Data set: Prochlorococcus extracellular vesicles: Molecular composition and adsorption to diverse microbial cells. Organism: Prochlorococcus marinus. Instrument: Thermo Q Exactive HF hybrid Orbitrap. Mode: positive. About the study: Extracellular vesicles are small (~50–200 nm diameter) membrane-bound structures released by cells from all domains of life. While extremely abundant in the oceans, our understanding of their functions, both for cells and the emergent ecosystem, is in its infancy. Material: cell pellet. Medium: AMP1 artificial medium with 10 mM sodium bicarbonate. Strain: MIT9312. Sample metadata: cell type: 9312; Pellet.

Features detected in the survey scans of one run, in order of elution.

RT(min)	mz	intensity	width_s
23.95	111.067	2.6e5	120
23.96	219.956	7.0e4	75
23.98	86.072	2.2e5	123
23.98	221.987	1.9e5	87
23.98	220.990	1.7e5	84
23.98	289.958	1.2e5	87
23.98	303.926	9.7e4	67
24.00	104.071	4.0e5	117
24.01	123.067	4.0e5	113
24.01	90.056	7.5e4	106
24.14	243.207	1.2e5	107
24.17	189.062	9.1e4	97
24.17	125.045	7.3e4	99
24.19	303.959	1.3e5	77
24.19	276.196	9.8e4	103
24.19	224.023	5.9e4	21
24.20	237.954	1.3e5	73
24.20	193.057	1.2e5	98
24.22	130.061	1.4e5	113
24.22	207.992	6.1e4	74
24.23	528.354	6.6e4	92
24.23	266.223	6.3e4	105
24.25	167.013	3.2e5	99
24.25	302.925	2.4e5	84
24.25	270.279	1.7e5	106
24.25	345.916	7.0e4	77
24.26	219.989	6.4e5	90
24.26	85.051	8.6e4	98
24.26	100.025	6.7e4	96
24.28	171.113	5.1e5	119
24.28	131.082	4.2e5	4
24.28	146.092	3.5e5	4
24.28	292.908	3.0e5	4
24.28	127.062	2.3e5	113
24.28	114.103	2.2e5	4
24.28	166.046	1.9e5	24
24.28	132.077	1.7e5	5
24.28	104.082	1.7e5	4
24.28	105.066	1.1e5	112
24.28	157.108	1.1e5	5
24.28	100.040	9.8e4	105
24.28	128.071	9.7e4	15
24.28	114.055	8.6e4	108
24.28	304.176	6.9e4	91
24.33	319.937	1.1e5	80
24.33	235.967	6.9e4	71
24.33	305.956	5.6e4	81
24.34	183.078	1.3e5	99
24.34	154.061	6.9e4	19
24.37	143.011	1.1e5	96
24.37	140.004	5.8e4	77
24.37	586.904	5.4e4	70
24.39	129.077	1.9e5	111
24.44	179.054	4.1e5	100
24.45	196.017	1.1e5	99
24.47	169.046	1.4e5	97
24.47	168.077	1.1e5	30
24.47	124.038	6.8e4	89
24.48	195.974	2.0e5	82
24.48	152.036	1.9e5	98
24.48	222.024	1.8e5	81
24.48	284.988	8.5e4	71
24.50	166.071	2.7e5	99
24.50	238.951	1.5e5	81
24.50	254.966	7.4e4	70
24.50	203.007	7.4e4	82
24.50	115.059	5.8e4	99
24.52	238.988	2.3e5	72
24.52	261.946	1.8e5	86
24.52	193.065	5.8e4	8
24.53	269.011	2.2e5	78
24.53	338.342	1.1e5	84
24.55	226.021	1.1e5	71
24.55	126.041	6.8e4	97
24.56	101.035	1.1e5	107
24.56	240.986	6.6e4	65
24.58	252.931	5.5e4	53
24.59	87.092	5.5e5	4
24.59	100.051	5.0e5	125
24.59	143.082	4.8e5	4
24.59	292.908	2.5e5	4
24.59	146.092	2.4e5	4
24.59	132.077	1.4e5	4
24.59	154.072	7.1e4	26
24.59	228.934	6.3e4	6
24.59	214.939	5.9e4	11
24.59	234.077	5.5e4	8
24.61	239.139	7.0e4	99
24.62	124.044	3.8e5	103
24.62	236.953	3.3e5	81
24.62	391.285	2.9e5	4
24.62	237.001	2.3e5	80
24.62	223.987	1.9e5	82
24.62	181.170	7.8e4	107
24.64	154.061	7.7e4	11
24.64	304.960	6.8e4	54
24.66	165.077	7.7e4	18
24.66	220.920	5.5e4	87
24.67	97.992	4.1e5	98
24.67	142.052	2.5e5	99
24.67	240.022	1.5e5	60
24.67	198.009	1.2e5	77
24.67	155.982	9.3e4	61
24.69	157.028	1.5e5	96
24.69	138.027	1.0e5	93
24.69	229.191	5.8e4	102
24.70	180.061	1.0e5	98
24.72	143.048	3.3e5	98
24.72	182.031	3.1e5	77
24.72	437.997	6.6e4	49
24.75	224.023	5.4e4	12
24.78	168.946	5.3e5	4
24.78	131.082	4.5e5	4
24.78	119.090	3.9e5	117
24.78	146.092	3.2e5	4
24.78	114.103	2.0e5	4
24.78	132.077	2.0e5	4
24.78	292.908	2.0e5	4
24.78	106.087	1.8e5	28
24.78	104.082	1.8e5	4
24.78	144.113	1.6e5	5
24.78	138.055	1.2e5	4
24.78	148.097	1.2e5	110
24.78	159.113	1.1e5	13
24.78	172.108	9.0e4	6
24.78	104.090	7.3e4	20
24.78	146.118	6.4e4	99
24.78	183.073	5.5e4	88
24.78	175.108	5.4e4	8
24.80	168.077	9.6e4	6
24.81	223.021	2.1e5	84
24.81	179.997	8.0e4	78
24.81	222.057	7.3e4	69
24.83	201.039	3.1e5	76
24.83	267.976	1.6e5	82
24.83	140.067	1.0e5	100
24.83	240.998	9.4e4	76
24.83	328.978	7.4e4	75
24.83	271.008	6.8e4	75
24.83	523.895	6.4e4	58
24.84	313.000	5.3e5	76
24.84	239.021	4.3e5	60
24.84	225.021	4.0e5	80
24.84	253.965	3.0e5	67
24.84	200.042	3.0e5	71
24.84	82.014	2.8e5	100
24.84	239.985	2.6e5	66
24.84	241.019	1.6e5	53
24.84	184.075	1.6e5	95
24.84	227.018	1.4e5	76
24.84	239.965	9.5e4	76
24.84	394.007	5.7e4	54
24.86	307.956	5.4e4	53
24.88	144.927	3.9e5	4
24.88	146.092	3.6e5	4
24.88	130.086	3.1e5	127
24.88	168.946	3.0e5	4
24.88	114.103	2.4e5	4
24.88	132.077	1.9e5	4
24.88	224.128	1.4e5	114
24.89	231.116	3.6e5	6
24.89	183.028	3.5e5	77
24.89	163.133	2.5e5	121
24.89	150.051	1.2e5	98
24.89	112.062	1.1e5	7
24.89	184.037	7.4e4	96
24.89	108.081	7.1e4	101
24.89	144.081	6.9e4	7
24.89	158.096	6.5e4	9
24.91	178.123	5.0e5	129
24.91	171.149	3.7e5	114
24.91	231.983	2.9e5	60
24.91	318.112	1.8e5	6
24.91	96.045	1.8e5	114
24.91	199.006	1.6e5	76
24.91	193.063	1.5e5	98
24.91	212.986	1.0e5	76
24.91	199.180	6.4e4	99
24.92	142.061	5.0e5	113
24.92	97.040	1.6e5	114
24.92	225.984	6.0e4	73
24.94	88.076	6.2e5	122
24.94	100.113	5.0e5	117
24.94	165.051	3.3e5	102
24.94	91.051	9.7e4	105
